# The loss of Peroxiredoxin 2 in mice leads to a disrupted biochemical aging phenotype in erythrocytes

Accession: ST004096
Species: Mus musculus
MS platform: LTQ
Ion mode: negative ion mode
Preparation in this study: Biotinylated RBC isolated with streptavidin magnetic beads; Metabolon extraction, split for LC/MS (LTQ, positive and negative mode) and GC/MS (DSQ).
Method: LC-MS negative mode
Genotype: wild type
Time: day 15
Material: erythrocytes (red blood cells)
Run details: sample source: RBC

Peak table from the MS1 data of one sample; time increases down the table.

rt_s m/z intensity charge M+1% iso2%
304 668.4 1.5e3 - - -
305 299.3 1.2e4 - - -
305 311.3 8.6e3 - - -
305 379.3 4.7e3 - - -
305 454.2 3.6e3 - - -
305 649.0 3.0e3 - - -
305 428.4 2.7e3 - - -
305 646.3 1.9e3 - - -
305 456.9 1.8e3 - - -
305 464.7 1.6e3 - - -
305 457.4 1.5e3 - - -
305 670.5 1.3e3 - - -
305 630.3 1.3e3 - - -
305 266.4 1.1e4 - - -
305 436.7 2.9e3 - - -
305 306.5 2.6e3 - - -
305 423.0 2.5e3 - - -
305 374.3 2.0e3 - - -
305 540.8 1.9e3 - - -
305 847.3 1.9e3 - - -
305 791.2 1.7e3 - - -
305 822.4 1.3e3 - - -
306 273.3 8.4e3 - - -
306 265.2 5.8e3 - - -
306 329.7 5.8e3 - - -
306 274.2 4.9e3 - - -
306 398.8 4.0e3 - - -
306 424.8 2.7e3 - - -
306 363.1 2.6e3 - - -
306 351.0 2.6e3 - - -
306 458.1 2.0e3 - - -
306 524.3 1.9e3 - - -
306 677.6 1.4e3 - - -
306 206.4 1.4e4 - - -
306 273.9 9.2e3 - - -
306 275.0 5.4e3 - - -
306 392.1 2.3e3 - - -
306 579.5 2.2e3 - - -
306 684.3 2.0e3 - - -
306 344.2 5.7e3 - - -
306 728.1 5.6e3 - - -
306 715.4 2.1e3 - - -
306 880.1 2.1e3 - - -
306 498.0 1.8e3 - - -
306 868.2 1.6e3 - - -
306 796.5 1.3e3 - - -
307 361.0 5.7e3 - - -
307 491.4 2.4e3 - - -
307 434.6 2.4e3 - - -
307 488.3 2.2e3 - - -
307 350.1 2.0e3 - - -
307 489.4 1.5e3 - - -
307 678.2 1.3e3 - - -
307 252.3 4.4e3 - - -
307 366.3 4.1e3 - - -
307 413.5 3.6e3 - - -
307 902.0 2.2e3 - - -
307 652.6 2.1e3 - - -
308 358.0 7.2e3 - - -
308 326.3 7.0e3 - - -
308 308.7 4.1e3 - - -
308 885.1 3.9e3 - - -
308 328.2 3.9e3 - - -
308 224.2 3.7e3 - - -
308 140.3 2.9e3 - - -
308 419.5 2.8e3 - - -
308 804.9 2.7e3 - - -
308 747.5 2.4e3 - - -
308 861.3 2.2e3 - - -
308 841.9 2.1e3 - - -
308 734.2 2.0e3 - - -
308 901.3 1.9e3 - - -
308 877.4 1.5e3 - - -
308 493.2 1.4e3 - - -
308 357.0 1.5e4 - - -
308 150.2 1.4e4 - - -
308 310.3 1.1e4 - - -
308 364.2 8.7e3 - - -
308 712.2 3.6e3 1 43 -
308 394.5 2.8e3 - - -
308 874.0 2.5e3 - - -
308 434.3 2.5e3 - - -
308 448.3 2.4e3 - - -
308 479.0 2.1e3 - - -
308 467.3 1.7e3 - - -
309 292.3 9.7e3 - - -
309 871.3 4.6e3 1 62 -
309 830.5 4.4e3 - - -
309 859.2 3.8e3 - - -
309 260.2 3.8e3 - - -
309 336.3 2.6e3 - - -
309 304.3 2.5e3 - - -
309 410.7 1.8e3 - - -
309 738.5 1.6e3 - - -
309 339.3 1.3e4 - - -
309 389.4 8.7e3 1 40 -
309 340.6 3.5e3 - - -
309 764.5 2.8e3 - - -
309 501.4 2.8e3 - - -
309 873.4 2.6e3 - - -
309 456.1 2.5e3 - - -
309 803.7 1.9e3 - - -
309 816.3 1.8e3 - - -
309 503.2 1.4e3 - - -
309 325.2 1.2e4 - - -
309 302.1 6.6e3 - - -
309 432.2 5.7e3 - - -
309 794.3 3.8e3 - - -
309 750.5 3.4e3 - - -
309 844.2 3.2e3 - - -
309 483.2 2.9e3 - - -
309 576.4 2.8e3 - - -
309 204.2 2.8e3 - - -
309 886.1 2.4e3 - - -
309 393.8 2.4e3 - - -
309 510.2 2.3e3 - - -
309 606.1 1.6e3 - - -
309 903.0 1.4e3 - - -
309 553.1 1.4e3 - - -
310 352.6 5.1e3 - - -
310 425.2 3.9e3 - - -
310 883.7 2.3e3 - - -
310 452.3 2.1e3 - - -
310 714.4 1.6e3 - - -
310 522.2 1.4e3 - - -
310 632.7 1.3e3 - - -
310 291.3 9.9e3 - - -
310 726.3 9.7e3 1 56 19
310 834.2 5.1e3 - - -
310 656.2 3.6e3 1 58 -
310 412.3 3.3e3 - - -
310 433.2 3.2e3 - - -
310 791.4 3.1e3 - - -
310 437.2 2.4e3 - - -
310 523.2 2.0e3 - - -
310 736.7 1.6e3 - - -
311 290.2 1.4e4 - - -
311 756.2 8.2e3 1 54 -
311 380.4 4.3e3 - - -
311 286.4 3.7e3 - - -
311 490.2 3.2e3 - - -
311 656.5 2.8e3 - - -
311 860.1 2.4e3 - - -
311 486.4 2.3e3 - - -
311 478.4 2.2e3 - - -
311 842.2 2.2e3 - - -
311 766.4 1.9e3 - - -
311 430.2 4.9e3 - - -
311 574.5 3.8e3 - - -
311 805.9 2.9e3 - - -
311 420.3 1.8e3 - - -
311 881.5 1.7e3 - - -
311 506.4 1.5e3 - - -
312 464.0 1.2e4 - - -
312 305.2 1.2e4 - - -
312 355.3 9.2e3 - - -
312 356.4 6.3e3 - - -
312 854.4 6.2e3 - - -
312 764.0 3.7e3 - - -
312 473.2 2.7e3 - - -
312 737.6 2.4e3 - - -
312 698.4 2.0e3 - - -
312 793.3 1.7e3 - - -
312 462.5 5.1e3 - - -
312 457.4 4.0e3 - - -
312 142.2 3.4e3 - - -
312 435.5 3.1e3 - - -
312 542.3 2.1e3 - - -
312 770.2 1.4e4 1 37 -
312 223.3 7.7e3 - - -
312 861.8 3.4e3 - - -
312 808.1 3.3e3 1 65 -
312 459.4 2.9e3 - - -
312 546.3 2.7e3 - - -
312 625.3 2.2e3 - - -
312 869.1 2.0e3 - - -
312 880.6 1.8e3 - - -
312 713.4 1.6e3 - - -
312 580.2 1.6e3 - - -
313 398.2 1.1e4 - - -
313 424.8 1.1e4 - - -
313 362.7 1.1e4 - - -
313 678.3 9.1e3 1 39 -
313 312.7 7.5e3 - - -
313 427.2 7.0e3 - - -
313 245.2 5.5e3 - - -
313 128.2 5.4e3 - - -
313 494.3 3.7e3 - - -
313 875.8 2.8e3 - - -
313 858.2 2.3e3 - - -
313 835.2 1.9e3 - - -
313 686.3 1.9e3 - - -
313 411.9 1.7e3 - - -
313 885.6 1.6e3 - - -
313 428.4 5.2e3 - - -
313 746.5 2.6e3 - - -
313 487.2 2.5e3 - - -
313 777.4 2.0e3 - - -
313 696.3 1.8e3 - - -
314 569.0 1.1e4 - - -
